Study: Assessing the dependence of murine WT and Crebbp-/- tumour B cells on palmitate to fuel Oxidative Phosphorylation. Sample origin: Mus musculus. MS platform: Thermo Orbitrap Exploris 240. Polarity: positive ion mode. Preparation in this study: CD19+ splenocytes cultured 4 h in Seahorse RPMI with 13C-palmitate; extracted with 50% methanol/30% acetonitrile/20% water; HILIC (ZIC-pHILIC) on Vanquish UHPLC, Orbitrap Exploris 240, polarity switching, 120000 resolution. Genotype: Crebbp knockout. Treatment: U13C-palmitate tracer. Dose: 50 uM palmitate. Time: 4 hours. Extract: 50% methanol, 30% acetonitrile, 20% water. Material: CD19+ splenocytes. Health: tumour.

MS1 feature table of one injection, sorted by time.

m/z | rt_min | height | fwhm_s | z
713.089 | 10.65 | 6.2e4 | 42 | -
86.060 | 10.68 | 2.1e5 | 187 | -
621.946 | 10.68 | 1.3e5 | 14 | -
779.246 | 10.68 | 9.9e4 | 22 | -
831.266 | 10.68 | 5.6e4 | 11 | -
714.977 | 10.70 | 2.7e5 | 34 | -
659.748 | 10.70 | 1.3e5 | 7 | -
714.727 | 10.71 | 5.4e5 | 37 | -
779.884 | 10.71 | 1.7e5 | 11 | -
92.071 | 10.71 | 9.2e4 | 190 | -
705.940 | 10.71 | 9.0e4 | 15 | -
713.231 | 10.71 | 7.3e4 | 16 | -
829.092 | 10.71 | 6.8e4 | 50 | -
246.134 | 10.73 | 8.0e4 | 36 | -
823.429 | 10.73 | 6.9e4 | 8 | -
715.563 | 10.73 | 6.4e4 | 8 | -
779.701 | 10.75 | 4.1e5 | 28 | -
715.980 | 10.75 | 7.3e4 | 10 | -
714.476 | 10.76 | 3.1e5 | 29 | -
814.147 | 10.76 | 8.2e4 | 5 | -
857.771 | 10.76 | 7.0e4 | 21 | -
814.238 | 10.76 | 6.0e4 | 9 | -
164.128 | 10.76 | 6.0e4 | 15 | -
715.145 | 10.78 | 1.6e5 | 19 | -
714.894 | 10.79 | 4.3e5 | 31 | -
710.937 | 10.79 | 9.0e4 | 38 | 1
780.158 | 10.79 | 7.8e4 | 8 | -
814.056 | 10.79 | 6.9e4 | 8 | -
857.872 | 10.79 | 6.6e4 | 25 | -
714.810 | 10.81 | 4.6e5 | 29 | -
715.228 | 10.81 | 1.0e5 | 19 | -
780.340 | 10.81 | 7.2e4 | 8 | -
660.057 | 10.82 | 1.0e5 | 12 | -
714.643 | 10.84 | 6.1e5 | 31 | -
779.793 | 10.84 | 3.5e5 | 21 | -
715.061 | 10.84 | 2.6e5 | 6 | -
659.825 | 10.84 | 1.2e5 | 23 | -
659.902 | 10.84 | 1.1e5 | 8 | -
779.610 | 10.86 | 4.6e5 | 27 | -
714.393 | 10.86 | 2.3e5 | 5 | 1
300.892 | 10.86 | 7.9e4 | 128 | -
379.916 | 10.86 | 7.2e4 | 93 | -
715.730 | 10.86 | 6.9e4 | 40 | -
711.798 | 10.86 | 5.8e4 | 12 | -
331.202 | 10.86 | 5.3e4 | 74 | -
779.337 | 10.87 | 2.2e5 | 10 | -
177.958 | 10.87 | 7.2e4 | 154 | -
857.471 | 10.89 | 1.8e5 | 29 | -
711.224 | 10.89 | 8.4e4 | 8 | -
715.312 | 10.89 | 7.6e4 | 7 | 2
780.522 | 10.89 | 5.6e4 | 7 | -
711.655 | 10.89 | 5.5e4 | 10 | -
714.560 | 10.90 | 4.9e5 | 33 | -
105.074 | 10.90 | 1.8e5 | 179 | -
214.647 | 10.92 | 7.8e4 | 11 | -
746.386 | 10.92 | 5.6e4 | 10 | -
857.270 | 10.93 | 1.5e5 | 25 | -
659.671 | 10.93 | 1.0e5 | 11 | -
486.281 | 10.93 | 8.6e4 | 87 | -
779.519 | 10.95 | 4.2e5 | 26 | -
814.330 | 10.95 | 8.8e4 | 12 | -
715.646 | 10.95 | 8.0e4 | 12 | 2
715.479 | 10.95 | 6.2e4 | 22 | -
212.108 | 10.95 | 6.2e4 | 28 | -
857.170 | 10.97 | 9.1e4 | 19 | -
779.975 | 10.98 | 1.5e5 | 14 | -
857.571 | 10.98 | 1.4e5 | 14 | -
259.957 | 10.98 | 7.3e4 | 103 | -
884.581 | 10.98 | 6.1e4 | 7 | -
884.842 | 11.00 | 5.9e4 | 7 | -
711.655 | 11.01 | 5.6e4 | 8 | 1
212.052 | 11.01 | 5.3e4 | 36 | -
203.007 | 11.03 | 2.8e5 | 152 | -
369.250 | 11.03 | 1.4e5 | 12 | -
185.128 | 11.03 | 7.7e4 | 12 | -
281.939 | 11.03 | 6.9e4 | 86 | -
857.973 | 11.03 | 6.1e4 | 10 | -
714.309 | 11.03 | 5.8e4 | 11 | -
483.992 | 11.04 | 1.2e5 | 41 | -
240.142 | 11.04 | 1.0e5 | 341 | -
705.940 | 11.04 | 7.1e4 | 7 | -
814.148 | 11.04 | 5.9e4 | 27 | -
357.250 | 11.08 | 2.9e5 | 14 | -
618.324 | 11.08 | 6.5e4 | 9 | -
689.049 | 11.08 | 6.2e4 | 8 | -
142.948 | 11.09 | 2.2e5 | 119 | -
857.370 | 11.09 | 1.4e5 | 13 | -
179.128 | 11.12 | 1.2e5 | 15 | -
358.253 | 11.12 | 5.4e4 | 14 | -
202.647 | 11.14 | 6.3e4 | 9 | -
715.896 | 11.14 | 6.1e4 | 21 | -
659.671 | 11.14 | 5.9e4 | 10 | -
780.887 | 11.15 | 6.3e4 | 8 | -
112.051 | 11.15 | 5.4e4 | 37 | -
598.068 | 11.17 | 1.4e5 | 7 | 1
603.024 | 11.17 | 5.6e4 | 8 | -
813.965 | 11.17 | 5.5e4 | 8 | -
218.984 | 11.19 | 1.9e5 | 223 | -
212.089 | 11.20 | 2.9e5 | 26 | -
884.738 | 11.22 | 1.2e5 | 16 | -
884.792 | 11.23 | 8.3e4 | 7 | -
243.158 | 11.25 | 9.3e4 | 9 | -
857.671 | 11.28 | 8.5e4 | 9 | -
315.159 | 11.30 | 3.2e5 | 126 | -
194.085 | 11.31 | 8.1e5 | 14 | -
133.097 | 11.31 | 2.7e5 | 15 | 1
884.842 | 11.31 | 5.6e4 | 7 | -
746.386 | 11.31 | 5.5e4 | 18 | -
354.036 | 11.33 | 1.3e5 | 173 | -
116.071 | 11.34 | 1.7e5 | 20 | -
115.087 | 11.34 | 6.5e4 | 13 | -
884.528 | 11.36 | 6.1e4 | 21 | -
95.061 | 11.39 | 8.1e5 | 28 | -
884.420 | 11.41 | 5.7e4 | 10 | -
212.089 | 11.44 | 2.8e5 | 43 | -
189.135 | 11.47 | 6.3e4 | 9 | -
857.470 | 11.49 | 5.8e4 | 9 | -
332.041 | 11.50 | 5.4e4 | 119 | -
382.201 | 11.52 | 1.5e5 | 119 | -
212.099 | 11.54 | 6.4e5 | 4 | -
523.998 | 11.55 | 1.6e5 | 41 | -
202.166 | 11.60 | 2.7e5 | 17 | -
201.973 | 11.63 | 1.4e5 | 176 | 1
220.925 | 11.63 | 1.0e5 | 117 | -
217.950 | 11.66 | 9.9e4 | 237 | -
814.148 | 11.66 | 6.3e4 | 21 | -
194.085 | 11.68 | 7.9e5 | 18 | -
406.202 | 11.68 | 7.2e4 | 56 | -
828.758 | 11.70 | 9.1e4 | 5 | -
710.794 | 11.74 | 8.2e4 | 11 | -
95.061 | 11.78 | 7.5e5 | 8 | -
255.098 | 11.78 | 1.1e5 | 15 | -
212.089 | 11.79 | 2.9e5 | 23 | -
216.632 | 11.79 | 5.9e4 | 10 | -
706.226 | 11.84 | 5.6e4 | 29 | -
95.061 | 11.86 | 7.4e5 | 5 | -
194.085 | 11.87 | 7.5e5 | 6 | -
261.121 | 11.87 | 1.1e5 | 87 | -
246.181 | 11.89 | 6.2e5 | 12 | 1
101.079 | 11.94 | 3.5e5 | 711 | -
74.060 | 11.95 | 1.5e5 | 351 | -
714.643 | 12.00 | 8.7e4 | 7 | -
223.955 | 12.02 | 6.3e4 | 107 | -
354.023 | 12.03 | 6.1e4 | 91 | -
194.085 | 12.11 | 7.9e5 | 18 | -
511.733 | 12.13 | 1.1e5 | 30 | -
621.695 | 12.15 | 8.9e4 | 15 | -
710.508 | 12.16 | 1.4e5 | 9 | -
147.113 | 12.18 | 7.7e5 | 8 | 1
130.086 | 12.18 | 1.2e5 | 15 | -
814.148 | 12.18 | 6.1e4 | 12 | -
358.201 | 12.19 | 4.0e5 | 12 | 1
98.071 | 12.19 | 8.0e4 | 4 | -
128.071 | 12.19 | 5.8e4 | 78 | -
169.095 | 12.19 | 5.5e4 | 12 | -
84.081 | 12.21 | 8.4e4 | 12 | -
714.810 | 12.21 | 6.4e4 | 17 | -
250.051 | 12.23 | 4.9e5 | 72 | 1
343.165 | 12.26 | 8.3e4 | 28 | -
212.090 | 12.28 | 2.9e5 | 24 | -
405.200 | 12.29 | 3.1e5 | 100 | -
193.095 | 12.29 | 7.5e4 | 59 | -
226.180 | 12.29 | 6.6e4 | 216 | -
370.001 | 12.29 | 5.3e4 | 125 | -
194.085 | 12.34 | 9.4e5 | 10 | -
95.061 | 12.34 | 8.2e5 | 38 | -
814.056 | 12.34 | 5.9e4 | 8 | -
814.148 | 12.36 | 6.1e4 | 6 | -
194.085 | 12.40 | 7.7e5 | 6 | -
123.040 | 12.40 | 3.7e5 | 271 | -
175.113 | 12.50 | 3.6e5 | 12 | -
212.088 | 12.50 | 3.1e5 | 40 | -
175.111 | 12.50 | 1.4e5 | 7 | -
618.199 | 12.50 | 6.0e4 | 12 | -
238.643 | 12.52 | 8.4e4 | 31 | -
175.150 | 12.52 | 7.0e4 | 10 | -
706.083 | 12.52 | 6.1e4 | 22 | -
175.128 | 12.53 | 1.1e5 | 11 | -
175.107 | 12.53 | 1.0e5 | 5 | -
212.079 | 12.53 | 6.1e4 | 15 | -
112.087 | 12.55 | 1.2e6 | 104 | -
130.098 | 12.55 | 4.7e5 | 5 | -
158.092 | 12.55 | 2.5e5 | 14 | -
621.319 | 12.55 | 1.9e5 | 6 | -
157.108 | 12.55 | 9.5e4 | 13 | -
828.759 | 12.55 | 7.0e4 | 11 | -
164.067 | 12.55 | 6.6e4 | 81 | -
813.965 | 12.55 | 6.3e4 | 9 | -
253.096 | 12.55 | 5.9e4 | 11 | -
116.071 | 12.56 | 2.0e5 | 15 | -
368.196 | 12.56 | 1.3e5 | 10 | -
317.060 | 12.56 | 9.8e4 | 10 | -
578.274 | 12.56 | 6.2e4 | 61 | -
295.065 | 12.56 | 5.3e4 | 14 | -
176.116 | 12.58 | 9.1e5 | 14 | 1
197.101 | 12.58 | 5.2e5 | 11 | 1
597.295 | 12.58 | 1.6e5 | 14 | 1
295.078 | 12.58 | 1.5e5 | 11 | -
349.231 | 12.58 | 8.6e4 | 7 | -
237.081 | 12.58 | 7.9e4 | 9 | -
